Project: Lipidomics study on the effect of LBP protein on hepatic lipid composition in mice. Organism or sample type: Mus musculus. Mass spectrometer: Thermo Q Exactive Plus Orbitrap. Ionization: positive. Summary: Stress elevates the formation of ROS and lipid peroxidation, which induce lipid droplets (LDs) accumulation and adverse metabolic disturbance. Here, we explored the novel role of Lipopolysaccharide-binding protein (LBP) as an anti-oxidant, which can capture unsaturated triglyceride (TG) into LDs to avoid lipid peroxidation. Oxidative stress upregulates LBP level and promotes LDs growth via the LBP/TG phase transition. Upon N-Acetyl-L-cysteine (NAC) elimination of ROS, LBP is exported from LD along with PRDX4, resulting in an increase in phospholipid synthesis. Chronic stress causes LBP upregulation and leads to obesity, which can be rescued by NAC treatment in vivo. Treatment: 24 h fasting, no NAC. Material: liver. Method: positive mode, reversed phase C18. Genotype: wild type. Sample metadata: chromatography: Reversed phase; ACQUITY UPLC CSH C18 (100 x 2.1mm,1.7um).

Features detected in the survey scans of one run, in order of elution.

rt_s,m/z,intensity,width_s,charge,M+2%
910,904.7371,8.1e6,19,1,-
910,678.6753,4.2e6,4,-,-
910,235.9351,3.4e6,10,-,-
910,948.7134,2.9e6,10,1,-
910,301.2245,2.9e6,9,-,-
910,954.7511,2.6e6,7,-,-
910,942.6648,2.2e6,6,-,-
910,984.7908,1.9e6,10,1,-
910,887.6526,1.8e6,8,-,-
910,963.6815,1.6e6,10,-,-
910,491.4086,1.6e6,4,-,-
910,635.5422,1.2e6,26,-,-
910,761.5866,8.3e5,22,-,-
911,828.7065,1.2e7,11,1,-
911,950.8151,7.7e6,8,1,29
911,871.6754,4.6e6,10,-,-
911,800.7465,3.7e6,5,1,-
911,937.8111,3.5e6,7,-,-
911,216.6769,3.5e6,7,-,-
911,914.7210,3.4e6,7,-,-
911,216.6836,2.1e6,9,-,-
911,216.9278,2.0e6,9,-,-
911,216.9342,1.6e6,7,-,-
911,849.6944,8.3e5,7,-,-
911,792.5549,6.8e5,8,-,-
912,914.7779,1.0e7,7,1,-
912,1475.9911,6.4e6,11,1,60
912,625.5184,6.2e6,10,1,-
912,834.7153,4.9e6,8,1,-
912,1518.0213,2.4e6,9,-,-
912,879.8197,2.0e6,22,-,-
912,1497.9717,1.5e6,7,-,-
913,1129.3146,6.5e6,5,1,58
913,1128.3153,5.7e6,5,-,-
913,921.6889,1.4e6,7,1,-
913,929.7429,1.3e6,5,-,-
914,934.7455,5.5e6,4,1,-
914,519.4402,3.6e6,7,1,-
914,987.8184,1.8e6,7,-,-
914,229.4318,1.0e6,4,-,-
915,900.8000,1.3e7,8,1,24
915,886.7860,1.1e7,7,1,-
915,802.6902,8.9e6,7,1,16
915,897.6915,5.5e6,15,1,24
915,821.6622,4.8e6,7,1,21
915,204.1732,3.8e6,5,-,-
915,873.7695,3.1e6,13,-,-
915,204.1793,2.4e6,5,-,-
915,204.4241,2.1e6,6,-,-
915,858.7527,2.1e6,4,1,-
915,799.6788,1.7e6,7,1,-
915,857.7334,1.6e6,14,-,-
915,204.4300,1.4e6,6,-,-
915,893.6370,1.4e6,5,-,-
915,837.6355,1.4e6,4,-,-
915,222.6773,1.4e6,4,-,-
915,909.7742,1.3e6,8,-,-
915,914.6691,1.2e6,19,-,-
915,1499.9879,1.0e6,17,-,-
915,222.6834,9.0e5,4,-,-
915,517.4242,8.5e5,4,-,-
915,832.7339,8.2e5,8,-,-
915,658.5390,7.9e5,8,-,-
916,852.7060,7.0e6,5,1,-
916,874.7831,6.8e6,11,1,-
916,860.7720,4.4e6,8,1,-
916,876.7985,3.8e6,15,1,-
916,795.6480,2.6e6,4,1,-
916,958.7802,1.8e6,10,-,-
916,831.7192,1.5e6,12,-,-
916,895.6745,1.4e6,7,-,-
917,1456.0053,1.1e6,8,-,-
919,954.7517,9.2e6,5,1,-
919,1029.8668,2.8e6,8,-,-
919,1014.8477,2.6e6,8,-,-
919,1519.0303,2.1e6,16,1,52
919,949.7223,1.8e6,8,1,-
919,545.4556,1.7e6,13,-,-
920,229.6845,1.2e7,13,2,-
920,974.8153,8.8e6,8,1,-
920,229.9353,7.7e6,8,-,-
920,229.6919,7.3e6,7,2,-
920,960.7928,4.6e6,9,1,-
920,229.9426,4.6e6,8,-,-
920,959.7794,4.3e6,9,-,-
920,949.7963,4.2e6,13,-,-
920,939.6820,3.5e6,9,1,-
920,845.6620,2.1e6,8,-,-
920,621.4875,1.6e6,7,-,-
921,854.7212,1.3e7,11,1,23
921,989.6979,1.9e6,4,-,-
921,1416.9862,1.6e6,7,-,-
921,980.7685,1.6e6,8,1,-
922,1052.8630,9.7e6,5,1,30
922,973.7254,8.7e6,5,1,34
922,1038.8469,6.4e6,5,1,-
922,242.1883,5.5e6,5,2,-
922,1018.7852,4.7e6,6,-,-
922,1022.8139,4.7e6,5,1,-
922,1024.8277,3.7e6,5,1,-
